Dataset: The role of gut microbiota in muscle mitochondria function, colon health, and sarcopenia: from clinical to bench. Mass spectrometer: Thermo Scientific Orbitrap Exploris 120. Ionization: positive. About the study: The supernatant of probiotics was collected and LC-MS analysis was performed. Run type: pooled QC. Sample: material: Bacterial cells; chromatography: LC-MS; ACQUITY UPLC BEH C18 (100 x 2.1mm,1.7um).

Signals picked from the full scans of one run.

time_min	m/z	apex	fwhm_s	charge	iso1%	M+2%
0.28	628.2	8.0e7	3	1	64	-
0.28	702.2	7.2e7	3	1	64	-
0.28	554.2	5.0e7	3	1	48	-
0.28	776.2	4.7e7	3	1	69	-
0.28	371.1	3.7e7	3	1	27	17
0.28	704.2	3.6e7	3	1	40	-
0.28	850.2	2.4e7	3	1	73	-
0.28	556.2	1.6e7	3	1	39	-
0.28	445.1	1.1e7	3	1	37	21
0.28	223.1	9.4e6	3	-	-	-
0.28	924.3	8.6e6	3	-	-	-
0.28	355.1	8.4e6	3	1	30	-
0.28	925.3	8.2e6	3	1	87	-
0.30	685.5	5.1e7	2	1	34	-
0.30	663.5	4.7e7	3	1	39	27
0.30	664.0	3.7e7	2	1	22	-
0.30	686.0	3.7e7	2	1	23	-
0.30	641.5	3.1e7	4	1	39	-
0.30	642.0	2.4e7	3	1	22	-
0.30	564.4	1.9e7	2	-	-	-
0.30	650.5	1.3e7	3	1	54	-
0.30	671.5	1.2e7	2	-	-	-
0.30	672.0	1.1e7	2	-	-	-
0.30	628.4	8.3e6	6	-	-	-
0.30	650.0	8.2e6	3	-	-	-
0.30	685.0	7.7e6	3	-	-	-
0.30	476.4	7.3e6	2	-	-	-
0.31	707.5	4.1e7	3	1	41	-
0.31	708.0	3.2e7	3	1	20	19
0.31	729.5	2.9e7	3	1	35	-
0.31	608.5	2.7e7	3	-	-	-
0.31	730.0	2.1e7	3	1	26	-
0.31	643.5	1.7e7	3	1	35	-
0.31	693.5	1.4e7	3	-	-	-
0.31	621.5	1.3e7	3	1	36	-
0.31	752.0	1.3e7	3	-	-	-
0.31	672.5	1.2e7	4	1	55	-
0.31	737.5	1.1e7	3	-	-	-
0.31	621.9	9.0e6	2	-	-	-
0.31	716.0	8.8e6	3	-	-	-
0.31	715.5	7.9e6	4	-	-	-
0.32	696.5	2.2e7	2	1	38	-
0.32	824.6	1.8e7	3	1	56	-
0.32	686.0	7.9e6	3	-	-	-
0.33	804.5	6.1e7	3	1	37	-
0.33	782.5	5.1e7	3	1	40	-
0.33	760.5	5.0e7	3	1	34	-
0.33	783.0	4.9e7	3	1	20	-
0.33	805.0	4.4e7	3	1	18	17
0.33	575.4	4.0e7	3	-	-	-
0.33	893.1	3.9e7	3	1	18	-
0.33	761.0	3.7e7	3	-	-	-
0.33	597.4	3.6e7	3	1	24	21
0.33	738.5	2.8e7	3	1	48	-
0.33	630.7	2.8e7	3	-	-	-
0.33	645.1	2.5e7	2	1	24	-
0.33	739.0	2.4e7	3	1	31	-
0.33	619.4	2.4e7	3	1	35	-
0.33	597.9	2.3e7	3	-	-	-
0.33	716.5	2.3e7	3	1	43	-
0.33	630.4	2.3e7	3	1	32	-
0.33	616.1	2.2e7	3	-	-	-
0.33	674.4	2.1e7	3	1	26	-
0.33	674.8	2.0e7	3	-	-	-
0.33	645.4	2.0e7	4	-	-	-
0.33	868.6	2.0e7	3	1	61	-
0.33	872.6	1.9e7	4	1	46	-
0.33	717.0	1.9e7	3	-	-	-
0.33	695.0	1.6e7	2	1	15	-
0.33	747.8	1.6e7	3	-	-	-
0.33	762.5	1.5e7	3	1	35	-
0.33	601.1	1.5e7	3	-	-	-
0.33	619.9	1.5e7	3	1	21	-
0.33	719.2	1.5e7	4	-	-	-
0.33	601.4	1.5e7	3	-	-	-
0.33	913.6	1.4e7	2	-	-	-
0.33	912.6	1.4e7	4	-	-	-
0.33	554.4	1.4e7	3	-	-	-
0.33	616.4	1.4e7	3	-	-	-
0.33	733.8	1.3e7	3	-	-	-
0.33	689.1	1.3e7	3	-	-	-
0.33	956.7	1.3e7	3	1	90	-
0.33	675.1	1.2e7	3	-	-	-
0.33	102.1	1.2e7	7	-	-	-
0.33	694.5	1.2e7	4	1	55	-
0.33	532.4	1.2e7	2	-	-	-
0.33	601.7	1.1e7	3	-	-	-
0.33	1001.7	1.1e7	3	-	-	-
0.33	923.6	1.0e7	3	1	44	-
0.33	792.2	9.5e6	3	-	-	-
0.33	1000.7	9.3e6	3	-	-	-
0.33	967.7	8.2e6	4	1	35	-
0.33	1044.7	8.2e6	3	1	64	-
0.33	586.7	8.1e6	3	-	-	-
0.33	719.5	8.0e6	3	-	-	-
0.33	689.8	7.7e6	3	-	-	-
0.33	966.7	7.6e6	4	-	-	-
0.33	753.5	7.5e6	2	-	-	-
0.33	1011.7	7.5e6	3	1	39	-
0.33	777.9	7.5e6	3	-	-	-
0.33	968.2	7.3e6	3	-	-	-
0.34	849.1	5.2e7	3	1	19	-
0.34	848.6	5.1e7	3	1	52	-
0.34	826.5	4.6e7	3	1	66	-
0.34	870.6	4.5e7	3	1	48	-
0.34	827.0	4.4e7	3	1	26	-
0.34	892.6	3.9e7	3	1	52	-
0.34	871.1	3.7e7	3	1	29	-
0.34	937.2	2.8e7	3	1	33	-
0.34	936.7	2.7e7	3	1	56	-
0.34	914.6	2.7e7	5	1	59	-
0.34	958.7	2.5e7	3	1	73	-
0.34	981.2	2.4e7	3	1	33	-
0.34	1002.7	2.3e7	3	1	73	25
0.34	959.2	2.3e7	3	1	32	-
0.34	980.7	2.3e7	3	1	63	11
0.34	915.1	2.3e7	3	1	34	-
0.34	1003.2	2.0e7	3	-	-	-
0.34	615.7	2.0e7	4	1	30	-
0.34	659.8	2.0e7	3	1	30	-
0.34	660.1	1.9e7	3	-	-	-
0.34	718.8	1.8e7	3	-	-	-
0.34	1024.7	1.7e7	3	1	69	19
0.34	1025.2	1.7e7	3	1	40	-
0.34	762.9	1.6e7	3	-	-	-
0.34	748.5	1.4e7	3	-	-	-
0.34	631.1	1.4e7	3	-	-	-
0.34	660.4	1.4e7	3	-	-	-
0.34	645.8	1.4e7	3	-	-	-
0.34	1046.7	1.4e7	3	1	67	-
0.34	1047.2	1.2e7	3	1	38	-
0.34	763.2	1.1e7	3	-	-	-
0.34	1068.7	1.1e7	3	1	57	-
0.34	1069.2	9.8e6	3	1	31	-
0.34	791.9	7.5e6	3	-	-	-
0.34	922.6	7.4e6	5	-	-	-
0.41	828.6	9.1e6	3	1	46	-
0.42	169.1	1.1e7	3	-	-	-
0.42	956.6	9.7e6	3	-	-	-
0.43	531.4	5.1e7	2	1	25	-
0.43	531.9	3.0e7	2	-	-	-
0.43	509.4	2.3e7	3	1	25	-
0.43	872.6	1.6e7	3	1	43	15
0.43	489.4	1.4e7	2	-	-	-
0.43	509.9	1.4e7	3	-	-	-
0.43	1000.7	1.3e7	3	-	-	-
0.43	1044.7	8.9e6	2	-	-	-
0.44	575.4	8.0e7	3	1	25	29
0.44	553.4	7.5e7	3	1	28	-
0.44	110.1	6.6e7	2	-	-	-
0.44	575.9	4.7e7	3	-	-	-
0.44	553.9	4.6e7	3	-	-	-
0.44	597.9	4.2e7	3	-	-	-
0.44	533.4	4.1e7	3	-	-	-
0.44	893.1	3.1e7	3	1	25	-
0.44	533.9	2.6e7	3	-	-	-
0.44	871.1	2.6e7	3	1	23	-
0.44	870.6	2.4e7	3	1	59	-
0.44	848.6	1.6e7	3	1	62	-
0.44	849.1	1.6e7	3	1	23	-
0.44	826.6	1.0e7	3	1	56	-
0.44	827.1	1.0e7	3	-	-	-
0.44	562.4	7.8e6	3	-	-	-
0.44	835.6	7.3e6	5	-	-	-
0.45	597.4	6.3e7	3	1	25	-
0.45	959.2	6.0e7	3	1	26	-
0.45	958.7	5.4e7	3	1	61	24
0.45	936.7	5.2e7	3	1	66	13
0.45	937.2	5.0e7	3	1	28	-
0.45	619.4	4.8e7	3	1	33	-
0.45	914.6	4.4e7	3	1	62	-
0.45	915.1	4.4e7	3	1	25	-
0.45	641.4	3.3e7	5	1	33	-
0.45	892.6	3.3e7	3	1	59	-
0.45	619.9	3.0e7	3	-	-	-
0.45	641.9	2.3e7	3	-	-	-
0.45	175.1	2.2e7	3	-	-	-
0.45	945.7	1.7e7	3	1	46	-
0.45	945.1	1.6e7	3	1	75	-
0.45	944.7	1.4e7	3	-	-	-
0.45	923.6	1.4e7	3	1	48	-
0.45	957.7	1.3e7	4	-	-	-
0.45	901.6	1.2e7	3	-	-	-
0.45	922.6	1.2e7	3	-	-	-
0.45	923.1	1.1e7	3	-	-	-
0.45	924.1	1.1e7	3	-	-	-
0.45	879.6	1.0e7	3	1	58	-
0.45	902.1	1.0e7	3	-	-	-
0.45	96.0	9.8e6	2	-	-	-
0.45	913.6	9.7e6	5	-	-	-
0.45	900.6	9.4e6	3	-	-	-
0.45	901.1	9.2e6	3	-	-	-
0.45	158.1	8.6e6	3	-	-	-
0.45	958.2	8.5e6	4	-	-	-
0.45	910.1	8.0e6	3	-	-	-
0.45	878.6	8.0e6	4	-	-	-
0.45	936.1	7.9e6	2	-	-	-
0.45	935.6	7.7e6	3	-	-	-
0.45	909.6	7.6e6	5	1	74	-
0.45	914.1	7.3e6	2	-	-	-
0.46	1003.2	5.5e7	3	1	30	-
0.46	1002.7	5.5e7	3	1	70	18
0.46	980.7	5.4e7	3	1	72	15
0.46	981.2	5.4e7	3	1	35	-
0.46	1024.7	4.0e7	3	1	66	13
0.46	1025.2	3.9e7	3	1	40	-
0.46	689.1	2.3e7	3	1	31	-
0.46	663.4	1.8e7	3	1	38	-
0.46	967.7	1.6e7	3	1	51	-
0.46	674.8	1.6e7	3	-	-	-
0.46	663.9	1.6e7	3	-	-	-
0.46	966.7	1.5e7	3	-	-	-
0.46	989.7	1.5e7	3	1	46	-
0.46	685.5	1.4e7	2	1	35	-
0.46	967.2	1.4e7	3	1	72	-
0.46	988.7	1.2e7	3	-	-	-
0.46	989.2	1.2e7	3	1	88	23
0.46	674.5	1.1e7	3	-	-	-
0.46	1011.2	1.0e7	3	1	84	-
0.46	980.2	1.0e7	3	-	-	-
0.46	675.1	1.0e7	3	-	-	-
0.46	1001.7	1.0e7	4	-	-	-
0.46	686.0	9.4e6	3	-	-	-
0.46	953.7	9.3e6	3	1	45	-
0.46	979.7	9.3e6	3	-	-	-
0.46	931.6	9.2e6	3	1	53	-
0.46	1002.2	8.9e6	3	-	-	-
0.46	954.2	8.4e6	3	1	25	-
0.46	660.1	8.2e6	5	-	-	-
0.48	718.8	3.9e7	4	1	17	4
0.48	704.2	3.7e7	3	1	20	-
0.48	718.5	3.6e7	3	1	40	-
0.48	703.8	3.6e7	3	1	41	-
0.48	1047.2	2.9e7	3	1	31	-
0.48	689.5	2.7e7	3	-	-	-
0.48	1046.7	2.5e7	3	1	77	19
0.48	704.5	2.3e7	3	-	-	-
0.48	689.8	1.6e7	3	-	-	-
0.48	1011.7	1.2e7	3	1	39	-
0.48	100.1	1.1e7	3	-	-	-
0.48	709.8	1.1e7	4	-	-	-
0.48	695.1	1.1e7	3	-	-	-
0.48	1010.7	1.0e7	4	-	-	-
0.48	1033.7	8.9e6	4	1	54	-
0.48	1033.2	8.8e6	3	1	52	-
0.48	707.5	8.7e6	2	1	46	-
0.48	695.5	8.2e6	3	-	-	-
0.48	665.5	7.7e6	3	-	-	-
0.48	694.5	7.6e6	4	-	-	-
0.48	694.8	7.5e6	3	1	57	-
0.48	718.2	7.3e6	3	-	-	-
0.48	680.5	7.3e6	3	-	-	-
0.49	733.5	3.6e7	4	1	18	-
0.49	733.2	3.3e7	3	1	45	-
0.49	719.2	2.7e7	4	-	-	-
0.49	733.8	2.5e7	3	-	-	-
0.49	747.8	2.5e7	5	1	43	-
0.49	1069.2	2.2e7	3	1	28	-
0.49	692.4	2.2e7	5	-	-	-
0.49	1068.7	1.6e7	3	1	78	18
0.49	1090.7	1.0e7	3	1	76	-
0.49	724.5	1.0e7	4	-	-	-
0.49	709.5	9.4e6	3	1	66	-
0.49	1091.3	8.5e6	9	1	59	-
0.49	724.8	8.3e6	4	-	-	-
0.49	710.2	8.3e6	4	-	-	-
0.49	724.2	8.0e6	3	1	60	-
0.50	748.2	2.7e7	5	1	18	-
0.50	748.5	2.2e7	5	-	-	-
0.50	821.6	7.4e6	11	-	-	-
0.51	123.1	5.6e7	3	-	-	-
0.51	195.1	3.3e7	3	1	10	-
0.51	261.1	1.3e7	4	-	-	-
0.52	301.2	8.3e6	5	-	-	-
0.53	239.1	5.9e7	3	1	11	-
0.54	126.1	5.8e7	3	1	6	-
0.54	762.9	2.1e7	6	1	18	-
0.54	762.5	2.0e7	6	1	44	7
0.54	763.2	1.6e7	6	1	12	-
0.54	777.2	1.6e7	5	1	44	-
0.54	149.1	1.3e7	3	-	-	-
0.54	650.4	1.2e7	5	1	44	-
0.54	256.2	7.8e6	3	-	-	-
0.54	650.9	7.7e6	5	-	-	-
0.55	300.2	4.6e7	3	-	-	-
0.55	283.2	4.0e7	3	1	14	-
0.55	672.4	2.1e7	5	1	37	-
0.55	777.5	1.6e7	5	1	18	-
0.55	673.0	1.5e7	5	1	25	-
0.55	81.0	1.4e7	3	-	-	-
0.55	777.9	1.2e7	6	-	-	-
0.55	443.3	1.1e7	11	1	13	-
0.55	131.1	9.2e6	3	-	-	-
0.55	792.5	8.2e6	5	-	-	-
0.55	328.2	7.4e6	5	-	-	-
0.56	791.9	1.1e7	6	1	44	-
0.59	344.2	6.5e7	4	1	16	-
0.59	694.5	4.1e7	5	1	34	-
0.59	695.0	3.3e7	5	1	16	-
0.59	327.2	1.4e7	4	-	-	-
0.59	792.2	1.3e7	5	-	-	-
0.59	807.2	8.6e6	4	-	-	-
0.59	806.9	7.7e6	13	-	-	-
0.59	806.6	7.5e6	10	-	-	-
0.60	716.5	7.1e7	4	1	34	-
0.60	717.0	5.1e7	4	1	18	-
0.60	428.2	1.9e7	5	1	22	-
0.60	465.3	8.6e6	13	-	-	-
0.60	703.5	8.4e6	5	-	-	-
0.61	388.3	9.7e7	3	1	16	-
0.61	738.5	8.7e7	4	1	40	8
0.61	739.0	7.5e7	4	1	21	-
0.61	472.3	5.5e7	4	1	22	-
0.62	760.5	1.2e8	4	1	35	-
0.62	761.0	9.4e7	4	1	19	-
0.62	725.5	1.1e7	4	1	36	-
0.62	759.5	1.0e7	6	-	-	-
0.62	102.1	7.7e6	5	-	-	-
0.62	760.0	7.6e6	7	-	-	-
0.63	782.5	1.3e8	5	1	43	-
0.63	516.3	1.1e8	5	1	25	-
0.63	783.0	1.1e8	4	1	22	-
0.63	432.3	1.1e8	3	1	21	4
0.63	88.1	1.4e7	3	-	-	-
0.63	747.5	1.4e7	4	-	-	-
0.63	746.5	1.3e7	3	-	-	-
0.63	747.0	1.1e7	5	-	-	-
0.63	437.2	9.3e6	4	-	-	-
0.63	748.0	9.1e6	4	-	-	-
0.63	724.5	8.6e6	4	-	-	-
0.63	725.0	7.4e6	4	-	-	-
0.64	298.1	3.7e7	3	-	-	-
0.64	769.5	1.4e7	5	1	39	-
0.64	781.5	1.2e7	6	-	-	-
0.64	768.5	9.7e6	6	-	-	-
0.64	770.0	8.9e6	5	-	-	-
0.64	782.0	7.5e6	7	-	-	-
0.65	476.3	1.5e8	4	1	20	4
0.65	228.1	4.0e7	3	1	9	-
0.65	211.1	1.8e7	3	1	14	-
0.66	560.3	1.9e8	4	1	24	4
0.66	804.5	1.3e8	5	1	46	-
0.66	805.0	1.1e8	5	1	23	-
0.66	803.5	1.4e7	5	-	-	-
0.66	792.0	1.2e7	4	-	-	-
0.66	481.3	9.7e6	4	-	-	-
0.66	791.0	9.7e6	5	-	-	-
0.67	520.3	1.8e8	5	1	27	6
0.67	826.5	1.3e8	5	1	48	6
0.67	827.0	1.1e8	5	1	23	-
0.67	813.5	1.5e7	5	1	45	-
0.67	791.5	1.4e7	5	-	-	-
0.67	790.5	1.3e7	5	-	-	-
0.67	262.1	1.1e7	4	-	-	-
0.67	814.0	1.0e7	5	1	15	-
0.67	813.0	9.8e6	5	-	-	-
0.67	847.5	8.5e6	7	-	-	-
0.67	848.0	8.2e6	6	-	-	-
0.67	632.4	7.8e6	3	-	-	-
0.67	755.5	7.3e6	5	1	39	-
0.69	604.4	2.2e8	5	1	29	7
0.69	848.6	1.1e8	7	1	46	-
0.69	849.1	9.7e7	7	1	23	-
0.69	525.3	1.6e7	4	-	-	-
0.69	825.5	1.2e7	5	-	-	-
0.69	812.5	1.1e7	7	-	-	-
0.69	836.0	8.9e6	8	-	-	-
0.70	242.1	5.1e7	5	1	11	-
0.71	225.1	2.2e7	6	1	13	-
0.71	586.7	1.0e7	9	-	-	-
0.71	835.5	1.0e7	11	-	-	-
0.71	585.3	7.8e6	5	-	-	-
0.71	835.0	7.7e6	11	-	-	-
0.72	564.4	2.1e8	5	1	26	6
0.72	870.6	6.2e7	11	1	52	-
0.72	871.1	5.7e7	11	1	24	-
0.72	569.3	1.7e7	5	1	25	-
0.73	170.1	2.5e8	7	1	9	-
0.73	648.4	2.1e8	6	1	32	7
0.73	74.1	2.1e8	3	-	-	-
0.73	152.1	1.9e7	7	1	9	20
0.73	704.4	9.4e6	3	1	24	-
0.73	72.0	8.8e6	6	-	-	-
0.74	251.1	5.2e7	5	1	13	-
0.74	834.5	8.0e6	11	-	-	-
0.75	608.4	2.0e8	6	1	27	7
0.75	601.1	1.9e7	11	1	24	-
0.75	601.4	1.8e7	11	-	-	-
0.75	613.3	1.3e7	7	-	-	-
0.75	586.4	1.2e7	9	1	21	-
0.75	164.1	1.1e7	5	-	-	-
0.75	355.2	9.3e6	5	-	-	-
0.75	858.1	7.3e6	11	-	-	-
0.75	587.1	7.2e6	7	-	-	-
0.76	601.7	1.1e7	9	-	-	-
0.77	692.4	2.2e8	6	1	33	8
0.77	76.9	9.4e6	6	-	-	-
0.78	188.1	1.3e7	3	-	-	-
0.78	285.1	9.9e6	5	1	15	-
0.79	892.6	5.6e7	10	1	53	6
